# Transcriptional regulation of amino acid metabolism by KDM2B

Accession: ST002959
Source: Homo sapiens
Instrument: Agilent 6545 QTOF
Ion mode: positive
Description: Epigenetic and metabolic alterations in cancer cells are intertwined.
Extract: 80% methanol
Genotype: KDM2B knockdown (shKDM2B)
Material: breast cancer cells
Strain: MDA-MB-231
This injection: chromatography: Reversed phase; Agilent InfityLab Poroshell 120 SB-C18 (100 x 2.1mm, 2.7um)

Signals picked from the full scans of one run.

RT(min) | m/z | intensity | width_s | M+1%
16.13 | 327.253 | 1.8e5 | 19 | -
16.14 | 295.225 | 3.5e5 | 8 | -
16.15 | 237.220 | 3.8e5 | 8 | 17
16.16 | 290.268 | 8.6e5 | 11 | -
16.16 | 107.049 | 8.3e5 | 5 | -
16.16 | 162.989 | 8.1e5 | 97 | -
16.16 | 197.010 | 7.4e5 | 229 | -
16.16 | 275.221 | 2.7e5 | 4 | -
16.16 | 344.315 | 2.2e5 | 12 | -
16.17 | 339.336 | 2.9e5 | 4 | 27
16.19 | 336.227 | 6.6e5 | 4 | 17
16.19 | 252.195 | 4.9e5 | 4 | -
16.19 | 341.183 | 3.0e5 | 4 | -
16.19 | 364.259 | 3.0e5 | 4 | 22
16.19 | 273.242 | 3.0e5 | 6 | -
16.19 | 383.127 | 2.3e5 | 5 | 31
16.20 | 253.216 | 7.2e5 | 4 | -
16.20 | 257.210 | 4.1e5 | 5 | -
16.20 | 390.284 | 2.2e5 | 5 | -
16.20 | 373.258 | 2.1e5 | 4 | -
16.21 | 278.174 | 7.1e5 | 4 | -
16.22 | 181.038 | 5.5e5 | 94 | -
16.22 | 114.055 | 2.6e5 | 6 | -
16.22 | 186.981 | 2.2e5 | 267 | -
16.22 | 300.289 | 2.1e5 | 22 | -
16.23 | 325.320 | 8.2e5 | 5 | 24
16.23 | 298.274 | 7.6e5 | 5 | -
16.23 | 411.122 | 4.6e5 | 4 | 22
16.23 | 241.227 | 3.1e5 | 5 | -
16.24 | 429.113 | 8.9e5 | 4 | 27
16.24 | 306.263 | 5.4e5 | 6 | -
16.24 | 205.987 | 5.1e5 | 187 | -
16.24 | 353.352 | 3.2e5 | 18 | -
16.26 | 348.253 | 2.2e5 | 3 | 38
16.27 | 227.211 | 1.9e5 | 4 | -
16.28 | 257.247 | 3.2e5 | 4 | -
16.29 | 268.262 | 2.4e5 | 4 | -
16.29 | 273.205 | 2.2e5 | 6 | -
16.30 | 192.979 | 4.1e5 | 229 | -
16.31 | 519.144 | 2.6e5 | 6 | 38
16.31 | 385.133 | 1.9e5 | 6 | -
16.33 | 285.242 | 1.6e6 | 5 | 18
16.33 | 253.216 | 1.2e6 | 5 | 15
16.34 | 199.169 | 1.5e6 | 4 | -
16.34 | 287.221 | 8.9e5 | 4 | -
16.34 | 111.117 | 6.3e5 | 4 | -
16.34 | 235.205 | 3.5e5 | 3 | -
16.34 | 369.124 | 3.0e5 | 4 | 21
16.34 | 284.189 | 2.4e5 | 6 | -
16.34 | 127.073 | 2.0e5 | 69 | -
16.35 | 598.452 | 5.0e5 | 6 | 33
16.35 | 468.308 | 4.4e5 | 4 | 26
16.39 | 498.399 | 3.0e5 | 6 | 29
16.39 | 307.190 | 2.8e5 | 16 | -
16.39 | 309.325 | 1.7e5 | 4 | -
16.40 | 214.216 | 7.8e5 | 4 | 14
16.40 | 308.279 | 1.9e5 | 4 | -
16.42 | 276.216 | 2.8e5 | 4 | -
16.43 | 235.168 | 2.3e5 | 6 | -
16.43 | 356.279 | 1.7e5 | 6 | -
16.44 | 290.268 | 7.1e5 | 4 | -
16.44 | 352.305 | 3.6e5 | 5 | -
16.47 | 440.410 | 3.7e5 | 4 | 46
16.48 | 297.242 | 7.6e5 | 7 | -
16.48 | 258.242 | 7.5e5 | 6 | 17
16.48 | 314.268 | 4.1e5 | 4 | -
16.48 | 403.232 | 3.9e5 | 4 | -
16.48 | 311.258 | 3.1e5 | 5 | -
16.49 | 396.332 | 6.9e5 | 5 | 19
16.49 | 330.263 | 3.8e5 | 4 | -
16.50 | 288.253 | 1.5e6 | 5 | 18
16.50 | 253.216 | 1.1e6 | 5 | 17
16.50 | 235.205 | 6.1e5 | 4 | 21
16.50 | 293.208 | 3.0e5 | 3 | -
16.53 | 299.257 | 1.1e6 | 6 | 21
16.53 | 302.269 | 5.8e5 | 6 | 17
16.53 | 358.368 | 3.7e5 | 4 | -
16.53 | 257.211 | 3.5e5 | 5 | -
16.53 | 485.123 | 3.2e5 | 5 | 35
16.53 | 359.315 | 2.8e5 | 13 | -
16.53 | 239.200 | 2.7e5 | 11 | -
16.53 | 114.066 | 2.4e5 | 27 | -
16.53 | 390.321 | 2.0e5 | 6 | -
16.53 | 334.310 | 1.9e5 | 11 | -
16.53 | 385.350 | 1.7e5 | 19 | -
16.54 | 316.284 | 1.4e6 | 6 | 19
16.54 | 440.357 | 6.5e5 | 5 | -
16.54 | 372.347 | 4.7e5 | 4 | -
16.54 | 263.236 | 3.9e5 | 5 | 26
16.54 | 344.316 | 2.6e5 | 6 | -
16.54 | 321.239 | 2.0e5 | 5 | -
16.57 | 484.383 | 5.4e5 | 4 | 26
16.57 | 384.347 | 4.3e5 | 17 | -
16.57 | 325.320 | 2.4e5 | 5 | 26
16.58 | 310.201 | 2.6e5 | 51 | -
16.60 | 255.231 | 1.6e6 | 4 | -
16.60 | 528.410 | 4.3e5 | 5 | 37
16.60 | 290.268 | 4.3e5 | 5 | -
16.60 | 237.220 | 2.2e5 | 5 | -
16.60 | 273.242 | 2.0e5 | 4 | -
16.61 | 468.308 | 3.3e5 | 4 | 26
16.61 | 339.206 | 1.9e5 | 4 | -
16.62 | 505.144 | 4.8e5 | 6 | 37
16.62 | 572.436 | 3.3e5 | 4 | 34
16.62 | 368.388 | 1.7e5 | 32 | -
16.64 | 298.274 | 2.0e5 | 5 | -
16.65 | 316.193 | 4.1e5 | 4 | -
16.65 | 198.185 | 3.9e5 | 10 | -
16.65 | 327.336 | 2.7e5 | 4 | -
16.65 | 227.200 | 2.5e5 | 23 | -
16.65 | 616.463 | 2.3e5 | 5 | 32
16.65 | 315.173 | 2.1e5 | 4 | -
16.65 | 163.148 | 2.0e5 | 4 | -
16.65 | 408.308 | 2.0e5 | 9 | -
16.65 | 374.362 | 1.9e5 | 4 | -
16.67 | 226.180 | 1.0e6 | 11 | -
16.67 | 390.284 | 7.2e5 | 4 | -
16.67 | 243.195 | 6.1e5 | 11 | -
16.67 | 459.414 | 3.8e5 | 9 | 32
16.67 | 402.375 | 3.1e5 | 48 | -
16.67 | 181.158 | 1.8e5 | 11 | -
16.67 | 312.326 | 1.8e5 | 25 | -
16.68 | 242.211 | 9.9e5 | 13 | -
16.68 | 209.153 | 5.1e5 | 11 | 14
16.68 | 259.189 | 2.9e5 | 8 | -
16.68 | 386.325 | 2.8e5 | 13 | -
16.68 | 494.324 | 2.7e5 | 10 | 24
16.68 | 329.210 | 2.5e5 | 4 | -
16.68 | 211.169 | 2.3e5 | 15 | -
16.68 | 191.142 | 2.2e5 | 9 | -
16.68 | 193.158 | 1.8e5 | 11 | -
16.69 | 173.132 | 2.6e5 | 10 | -
16.72 | 235.168 | 2.3e5 | 28 | -
16.72 | 405.300 | 1.7e5 | 20 | -
16.74 | 353.352 | 6.3e5 | 10 | 20
16.74 | 430.388 | 2.9e5 | 4 | -
16.75 | 288.253 | 1.0e6 | 5 | -
16.75 | 253.216 | 8.0e5 | 5 | 18
16.75 | 225.220 | 4.5e5 | 4 | -
16.75 | 293.208 | 3.2e5 | 4 | -
16.76 | 396.240 | 1.5e6 | 4 | 21
16.76 | 316.284 | 1.2e6 | 5 | -
16.76 | 314.268 | 7.1e5 | 5 | 19
16.76 | 656.492 | 3.6e5 | 6 | 40
16.76 | 379.214 | 2.3e5 | 4 | -
16.77 | 255.231 | 1.3e6 | 5 | 19
16.77 | 531.406 | 4.8e5 | 33 | -
16.77 | 400.377 | 2.9e5 | 4 | 32
16.77 | 237.220 | 2.2e5 | 5 | -
16.77 | 370.331 | 2.0e5 | 6 | -
16.77 | 565.432 | 1.7e5 | 29 | -
16.78 | 556.442 | 6.2e5 | 6 | 30
16.78 | 317.268 | 3.3e5 | 4 | -
16.78 | 367.368 | 2.2e5 | 6 | -
16.78 | 223.205 | 2.0e5 | 8 | -
16.80 | 399.346 | 1.7e5 | 23 | -
16.82 | 388.393 | 1.0e6 | 4 | 31
16.82 | 298.273 | 1.9e5 | 5 | -
16.83 | 272.258 | 3.4e5 | 5 | -
16.84 | 339.206 | 4.1e5 | 3 | 20
16.85 | 564.429 | 4.8e5 | 29 | -
16.85 | 412.404 | 3.5e5 | 44 | -
16.85 | 361.312 | 1.7e5 | 31 | -
16.87 | 372.347 | 7.8e5 | 4 | 25
16.87 | 716.437 | 2.1e5 | 7 | 48
16.88 | 383.140 | 1.1e6 | 4 | 25
16.88 | 400.166 | 4.0e5 | 4 | 25
16.88 | 428.198 | 2.8e5 | 4 | 27
16.88 | 480.157 | 2.3e5 | 5 | 37
16.89 | 281.258 | 8.9e5 | 6 | 20
16.89 | 381.383 | 2.4e5 | 8 | 25
16.89 | 330.263 | 2.0e5 | 11 | -
16.91 | 261.242 | 2.0e5 | 4 | -
16.91 | 278.269 | 1.8e5 | 4 | -
16.92 | 411.401 | 1.1e6 | 46 | -
16.92 | 416.390 | 3.4e5 | 50 | -
16.92 | 414.357 | 1.8e5 | 11 | 27
16.94 | 442.443 | 3.5e5 | 14 | -
16.95 | 241.227 | 2.9e5 | 118 | -
16.96 | 565.566 | 1.2e6 | 61 | 36
16.96 | 328.215 | 3.0e5 | 6 | -
16.96 | 322.295 | 2.1e5 | 3 | -
16.97 | 343.284 | 1.7e5 | 4 | -
16.98 | 344.315 | 1.5e6 | 8 | 27
16.98 | 326.268 | 6.4e5 | 7 | 22
16.98 | 502.292 | 5.0e5 | 5 | 29
16.98 | 328.321 | 4.0e5 | 6 | -
16.98 | 183.101 | 2.1e5 | 171 | -
16.98 | 315.252 | 2.0e5 | 3 | -
16.99 | 321.239 | 7.1e5 | 6 | -
16.99 | 311.293 | 6.0e5 | 6 | -
16.99 | 366.320 | 4.9e5 | 4 | 25
16.99 | 302.268 | 4.0e5 | 7 | -
16.99 | 330.300 | 2.3e5 | 7 | -
16.99 | 131.961 | 1.9e5 | 71 | -
17.01 | 281.258 | 5.9e5 | 5 | 17
17.01 | 636.592 | 5.5e5 | 6 | 47
17.02 | 410.347 | 7.3e5 | 5 | -
17.02 | 272.258 | 3.7e5 | 6 | -
17.02 | 157.133 | 3.3e5 | 322 | -
17.02 | 544.340 | 3.2e5 | 4 | 25
17.02 | 323.256 | 2.2e5 | 12 | -
17.03 | 288.253 | 1.6e6 | 4 | 16
17.03 | 253.216 | 9.9e5 | 5 | 18
17.03 | 293.208 | 4.3e5 | 4 | 16
17.03 | 412.434 | 3.8e5 | 7 | -
17.03 | 324.252 | 2.3e5 | 3 | -
17.03 | 520.339 | 1.7e5 | 3 | -
17.04 | 298.273 | 4.0e5 | 5 | -
17.04 | 111.080 | 1.9e5 | 148 | -
17.04 | 346.330 | 1.7e5 | 13 | -
17.05 | 454.373 | 6.2e5 | 5 | 29
17.05 | 425.409 | 5.9e5 | 11 | 36
17.05 | 370.294 | 5.2e5 | 6 | -
17.05 | 371.101 | 2.1e5 | 32 | -
17.05 | 185.164 | 2.0e5 | 211 | -
17.06 | 398.373 | 2.3e5 | 12 | -
17.07 | 380.198 | 8.8e5 | 4 | -
17.07 | 700.507 | 8.2e5 | 3 | 46
17.07 | 369.383 | 6.8e5 | 12 | -
17.07 | 498.399 | 6.7e5 | 4 | 25
17.07 | 438.266 | 6.0e5 | 11 | 25
17.07 | 714.535 | 3.1e5 | 6 | 36
17.07 | 283.073 | 2.7e5 | 3 | -
17.07 | 385.153 | 1.9e5 | 3 | -
17.09 | 436.260 | 9.6e5 | 3 | 28
17.09 | 405.263 | 5.8e5 | 3 | 28
17.09 | 542.426 | 5.3e5 | 4 | 36
17.09 | 332.331 | 5.3e5 | 99 | -
17.09 | 130.159 | 5.0e5 | 266 | -
17.09 | 414.321 | 4.2e5 | 6 | 22
17.09 | 397.414 | 2.4e5 | 13 | -
17.10 | 422.289 | 1.5e6 | 4 | 28
17.10 | 318.300 | 1.3e6 | 19 | 20
17.10 | 368.315 | 4.1e5 | 6 | -
17.10 | 265.252 | 2.7e5 | 13 | -
17.10 | 127.112 | 2.3e5 | 5 | -
17.11 | 116.143 | 8.4e5 | 8 | -
17.11 | 586.451 | 7.5e5 | 3 | 38
17.12 | 630.477 | 7.7e5 | 4 | 31
17.12 | 647.644 | 5.2e5 | 7 | 46
17.12 | 458.347 | 4.5e5 | 6 | 25
17.12 | 407.279 | 4.2e5 | 4 | -
17.12 | 402.337 | 3.0e5 | 6 | -
17.12 | 424.305 | 2.4e5 | 5 | -
17.12 | 301.273 | 2.3e5 | 8 | -
17.13 | 381.297 | 1.3e6 | 8 | 21
17.13 | 614.482 | 9.0e5 | 6 | 37
17.13 | 267.268 | 5.5e5 | 122 | -
17.13 | 404.373 | 4.4e5 | 8 | -
17.13 | 502.373 | 4.0e5 | 4 | 28
17.13 | 674.503 | 3.6e5 | 4 | 45
17.13 | 274.274 | 3.0e5 | 162 | -
17.13 | 334.294 | 3.0e5 | 10 | 21
17.13 | 459.239 | 2.6e5 | 7 | 25
17.13 | 315.252 | 2.0e5 | 5 | -
17.13 | 547.400 | 1.9e5 | 39 | -
17.16 | 341.304 | 1.2e6 | 7 | 20
17.17 | 116.071 | 9.4e5 | 4 | -
17.17 | 199.180 | 8.1e5 | 148 | -
17.17 | 326.304 | 5.9e5 | 7 | -
17.17 | 546.399 | 4.3e5 | 6 | -
17.17 | 295.274 | 4.2e5 | 15 | -
17.17 | 430.406 | 2.2e5 | 29 | -
17.17 | 468.458 | 1.9e5 | 20 | -
17.17 | 327.336 | 1.7e5 | 8 | -
17.18 | 281.246 | 4.7e5 | 7 | -
17.18 | 502.316 | 3.9e5 | 3 | -
17.18 | 590.425 | 3.8e5 | 6 | 38
17.18 | 358.330 | 2.1e5 | 7 | -
17.19 | 303.252 | 7.3e5 | 4 | -
17.19 | 320.279 | 7.3e5 | 4 | -
17.19 | 325.234 | 1.7e5 | 3 | -
17.20 | 634.452 | 3.9e5 | 6 | 39
17.21 | 407.269 | 1.3e6 | 4 | 26
17.21 | 362.210 | 8.4e5 | 4 | -
17.21 | 232.075 | 2.9e5 | 4 | -
17.21 | 435.300 | 2.7e5 | 4 | -
17.21 | 678.479 | 2.6e5 | 7 | 43
17.23 | 722.505 | 1.8e5 | 6 | 42
17.26 | 116.143 | 8.9e5 | 6 | -
17.27 | 372.240 | 1.7e5 | 7 | -
17.28 | 399.357 | 9.2e5 | 4 | 25
17.28 | 422.288 | 7.3e5 | 5 | 26
17.28 | 127.112 | 4.4e5 | 4 | -
17.28 | 450.321 | 1.9e5 | 4 | -
17.30 | 367.132 | 3.1e5 | 6 | 39
17.30 | 321.239 | 2.0e5 | 4 | -
17.30 | 336.310 | 1.8e5 | 9 | -
17.31 | 300.260 | 2.4e5 | 5 | -
17.32 | 532.439 | 6.1e5 | 38 | 34
17.32 | 496.339 | 2.9e5 | 5 | 31
17.32 | 380.336 | 2.9e5 | 6 | -
17.33 | 672.567 | 2.5e5 | 20 | -
17.34 | 424.362 | 4.9e5 | 8 | -
17.35 | 284.265 | 1.9e5 | 4 | -
17.37 | 688.520 | 1.3e6 | 8 | 42
17.37 | 290.268 | 5.9e5 | 5 | -
17.37 | 468.388 | 5.4e5 | 8 | 29
17.37 | 272.258 | 4.6e5 | 6 | 20
17.37 | 295.224 | 3.5e5 | 3 | -
17.38 | 732.545 | 6.5e5 | 8 | 43
17.38 | 512.414 | 6.0e5 | 9 | 34
17.38 | 398.361 | 2.1e5 | 5 | -
17.38 | 381.336 | 2.0e5 | 8 | -
17.39 | 389.267 | 2.7e5 | 5 | 25
17.39 | 708.597 | 2.4e5 | 21 | 60
17.40 | 556.441 | 1.1e6 | 8 | 32
17.40 | 255.231 | 1.1e6 | 5 | 15
17.40 | 292.284 | 7.1e5 | 4 | 14
17.40 | 776.572 | 2.8e5 | 8 | 37
17.40 | 413.265 | 2.7e5 | 6 | -
17.40 | 300.289 | 2.3e5 | 6 | -
17.40 | 158.012 | 1.8e5 | 6 | -
17.40 | 450.357 | 1.7e5 | 6 | 38
17.41 | 436.342 | 1.7e6 | 7 | 32
17.41 | 275.258 | 6.2e5 | 4 | 22
17.41 | 454.460 | 1.7e5 | 8 | -
17.41 | 131.975 | 1.7e5 | 8 | -
17.42 | 181.049 | 5.7e5 | 6 | -
17.45 | 422.288 | 7.3e5 | 4 | 31
17.45 | 281.246 | 6.9e5 | 5 | -
17.45 | 269.247 | 6.4e5 | 5 | 18
17.45 | 405.263 | 3.2e5 | 4 | 26
17.45 | 319.284 | 1.8e5 | 4 | -
17.46 | 316.284 | 1.6e6 | 4 | 20
17.46 | 672.526 | 1.1e6 | 5 | 40
17.46 | 330.209 | 8.4e5 | 20 | -
17.46 | 380.337 | 5.0e5 | 4 | -
17.46 | 344.316 | 5.0e5 | 5 | -
17.46 | 534.436 | 4.5e5 | 24 | 37
17.46 | 263.236 | 3.7e5 | 5 | 19
17.46 | 321.239 | 2.6e5 | 5 | -
17.46 | 335.164 | 2.4e5 | 20 | -
17.46 | 287.257 | 1.8e5 | 4 | -
17.46 | 416.267 | 1.6e5 | 6 | -
17.48 | 283.262 | 1.3e6 | 6 | 20
17.48 | 302.269 | 2.9e5 | 4 | -
17.48 | 286.273 | 2.3e5 | 6 | -
17.49 | 336.325 | 1.3e6 | 5 | 21
17.49 | 334.294 | 1.8e5 | 6 | -
17.51 | 348.273 | 2.1e5 | 4 | -
17.51 | 522.436 | 1.9e5 | 28 | -
17.52 | 414.299 | 6.6e5 | 4 | 29
17.52 | 389.268 | 4.9e5 | 4 | 23
17.52 | 424.304 | 4.3e5 | 3 | -
17.52 | 452.336 | 1.9e5 | 5 | -
17.52 | 414.412 | 1.7e5 | 27 | -
17.53 | 512.415 | 3.7e5 | 4 | 30
17.53 | 554.175 | 2.9e5 | 5 | 55
17.54 | 368.424 | 7.7e5 | 4 | 24
17.54 | 496.339 | 6.6e5 | 5 | 27
17.54 | 340.320 | 4.9e5 | 4 | -
17.55 | 343.262 | 9.0e5 | 4 | -
17.55 | 280.263 | 4.7e5 | 4 | -
17.55 | 522.354 | 3.2e5 | 3 | 38
17.55 | 360.361 | 2.2e5 | 41 | -
17.58 | 386.362 | 8.6e5 | 8 | -
17.58 | 371.315 | 7.5e5 | 7 | 24
17.58 | 416.372 | 2.4e5 | 9 | -
17.58 | 361.312 | 2.2e5 | 81 | -
17.59 | 352.320 | 1.5e6 | 6 | 28
17.59 | 442.444 | 9.9e5 | 53 | 29
17.59 | 388.340 | 5.0e5 | 7 | -
17.59 | 387.364 | 3.8e5 | 16 | -
17.59 | 472.454 | 3.4e5 | 78 | -
17.60 | 593.598 | 8.8e5 | 66 | -
17.60 | 315.252 | 2.7e5 | 6 | -
17.60 | 440.267 | 2.7e5 | 7 | -
17.60 | 397.378 | 2.2e5 | 6 | -
17.64 | 334.294 | 3.8e5 | 4 | -
17.64 | 317.268 | 3.1e5 | 3 | -
17.64 | 284.265 | 2.5e5 | 8 | -
17.64 | 548.452 | 2.0e5 | 24 | 41
17.65 | 316.284 | 9.7e5 | 7 | -
17.65 | 344.315 | 3.5e5 | 6 | -
17.65 | 314.268 | 3.5e5 | 4 | -
17.66 | 313.273 | 7.5e5 | 6 | -
17.66 | 272.258 | 5.2e5 | 5 | 21
17.66 | 255.231 | 4.6e5 | 6 | -
17.66 | 321.239 | 2.1e5 | 5 | -
17.66 | 253.252 | 1.8e5 | 4 | -
17.67 | 348.273 | 2.3e5 | 5 | -
17.68 | 327.300 | 2.7e5 | 3 | -
17.69 | 492.404 | 9.5e5 | 47 | 34
17.69 | 251.046 | 7.8e5 | 8 | 14
17.69 | 436.260 | 5.0e5 | 9 | 24
17.69 | 408.229 | 2.7e5 | 10 | -
17.71 | 391.202 | 1.3e6 | 9 | 26
17.71 | 438.379 | 1.1e6 | 11 | -
17.71 | 384.347 | 4.0e5 | 3 | -
17.71 | 508.420 | 3.4e5 | 92 | -
17.72 | 441.296 | 3.7e5 | 49 | -
17.72 | 385.349 | 2.3e5 | 11 | -
17.72 | 417.299 | 2.1e5 | 18 | 29
17.74 | 300.289 | 4.6e5 | 6 | 16
17.75 | 730.565 | 1.0e6 | 6 | 41
17.75 | 350.326 | 4.2e5 | 11 | 21
17.75 | 597.457 | 2.7e5 | 9 | -
17.75 | 553.429 | 2.5e5 | 10 | 33
